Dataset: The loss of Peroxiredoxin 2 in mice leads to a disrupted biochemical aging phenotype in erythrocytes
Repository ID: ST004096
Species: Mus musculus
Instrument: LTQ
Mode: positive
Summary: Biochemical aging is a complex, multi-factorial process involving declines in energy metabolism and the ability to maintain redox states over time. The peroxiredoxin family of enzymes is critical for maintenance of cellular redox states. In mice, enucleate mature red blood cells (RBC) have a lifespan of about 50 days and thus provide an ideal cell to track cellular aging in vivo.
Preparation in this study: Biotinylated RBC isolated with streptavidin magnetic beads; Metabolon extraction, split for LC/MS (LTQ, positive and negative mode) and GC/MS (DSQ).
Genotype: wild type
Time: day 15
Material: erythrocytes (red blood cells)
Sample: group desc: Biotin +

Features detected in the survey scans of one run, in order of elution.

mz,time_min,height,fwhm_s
410.9,0.17,1.1e4,15
234.1,0.53,4.1e4,4
138.1,0.53,1.8e4,5
136.9,0.54,5.8e4,4
119.0,0.54,5.6e4,4
139.0,0.54,4.0e4,4
149.0,0.54,3.7e4,4
179.0,0.54,1.4e4,7
120.1,0.54,1.4e4,4
162.2,0.54,9.7e3,4
410.3,0.54,9.2e3,6
370.3,0.54,8.5e3,4
165.0,0.55,4.0e4,4
150.2,0.55,3.0e4,4
164.2,0.55,2.1e4,4
194.1,0.55,9.4e3,7
166.9,0.55,5.2e4,4
394.4,0.55,4.9e4,8
132.3,0.55,1.1e4,3
134.1,0.56,1.1e4,4
133.1,0.57,5.8e4,4
146.2,0.58,6.7e4,5
155.1,0.58,2.6e4,7
145.1,0.58,2.2e4,7
320.9,0.58,1.2e4,3
289.0,0.58,1.1e4,2
524.7,0.58,8.2e3,2
372.9,0.59,1.7e4,2
508.7,0.59,9.8e3,2
273.1,0.59,9.2e3,3
456.6,0.59,8.9e3,2
440.8,0.59,8.4e3,2
388.8,0.59,7.9e3,3
173.1,0.59,3.3e4,10
298.2,0.59,3.1e4,6
744.4,0.59,8.6e3,2
433.2,0.60,4.1e4,5
195.1,0.60,1.8e4,9
127.1,0.60,1.5e4,6
239.2,0.60,1.5e4,5
